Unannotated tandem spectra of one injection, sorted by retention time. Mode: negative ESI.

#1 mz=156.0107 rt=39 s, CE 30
156.011 100
92.049 45
79.979 4
78.972 2

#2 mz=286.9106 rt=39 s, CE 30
232.923 100
214.912 7

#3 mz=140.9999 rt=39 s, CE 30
115.211 100
84.154 95
82.532 88

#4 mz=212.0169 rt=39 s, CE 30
148.111 100
146.096 48
141.000 33
92.049 29
156.011 24
136.042 19
134.026 6

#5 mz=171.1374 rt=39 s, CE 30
171.137 100
127.075 1

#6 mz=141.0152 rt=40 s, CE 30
109.661 100
92.413 90
82.992 87

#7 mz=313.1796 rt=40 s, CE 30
313.180 100
276.876 4
269.191 3
274.881 3
198.890 2
292.891 1
294.886 1
251.180 1
235.018 1
173.096 1

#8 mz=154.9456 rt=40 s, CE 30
154.946 100
111.018 2
72.991 1

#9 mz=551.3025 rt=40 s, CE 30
551.302 100
203.962 1
377.096 1
112.884 1

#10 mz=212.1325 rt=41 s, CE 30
148.111 100
146.096 51
141.000 36
92.049 33
136.042 23
156.011 21
134.026 6

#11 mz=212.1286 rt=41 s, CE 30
148.111 100
146.096 47
141.000 31
92.049 31
136.042 22
156.011 21
134.026 6

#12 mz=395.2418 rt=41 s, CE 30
395.241 100
277.179 34
135.065 17
197.081 13
177.075 12
313.177 3
147.064 3
259.169 2

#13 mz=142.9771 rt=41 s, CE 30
142.977 100
78.907 42

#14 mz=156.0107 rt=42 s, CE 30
156.011 100
92.049 48
79.979 2
78.972 1

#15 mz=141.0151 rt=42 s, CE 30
129.437 100
99.721 97

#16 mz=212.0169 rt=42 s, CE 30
148.111 100
146.096 52
92.049 37
141.000 37
136.042 28
156.010 24
134.026 5

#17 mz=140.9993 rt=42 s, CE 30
137.404 100
102.897 92

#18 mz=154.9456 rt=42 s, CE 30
154.946 100
111.018 1

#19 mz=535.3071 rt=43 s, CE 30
535.307 100
96.958 6
133.824 1
133.834 1
203.051 1
506.532 1

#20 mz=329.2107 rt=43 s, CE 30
329.211 100
203.043 2
141.015 1
248.057 1
185.967 1

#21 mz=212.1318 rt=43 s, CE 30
148.111 100
146.096 52
141.000 38
92.049 34
136.042 25
156.011 23
134.026 5

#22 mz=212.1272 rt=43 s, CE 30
148.111 100
146.096 47
141.000 34
92.049 30
136.042 24
156.011 22
134.026 5

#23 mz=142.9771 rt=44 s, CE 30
142.978 100
101.032 24
117.071 22

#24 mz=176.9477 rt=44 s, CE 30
156.941 100
176.947 18
158.938 11
94.979 6

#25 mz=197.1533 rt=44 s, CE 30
197.153 100
176.927 2
154.947 1
79.068 1

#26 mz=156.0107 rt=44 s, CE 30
156.011 100
92.049 46
79.979 2
78.972 1

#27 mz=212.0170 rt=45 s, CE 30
148.111 100
146.096 49
141.000 32
92.049 30
156.011 23
136.042 22

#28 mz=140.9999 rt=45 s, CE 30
120.396 100

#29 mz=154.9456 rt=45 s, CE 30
154.946 100
111.019 1

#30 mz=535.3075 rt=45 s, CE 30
535.310 100
96.959 6
203.051 2
485.202 1
70.892 1
71.905 1

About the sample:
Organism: Homo sapiens
MS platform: Thermo Q Exactive Plus Orbitrap
Preparation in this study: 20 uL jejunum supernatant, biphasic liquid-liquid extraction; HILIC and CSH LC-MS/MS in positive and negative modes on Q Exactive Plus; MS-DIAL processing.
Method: CSH, negative mode
Time: time point 17
Material: jejunum lumen supernatant
Sample: factor: Time point 17
Study: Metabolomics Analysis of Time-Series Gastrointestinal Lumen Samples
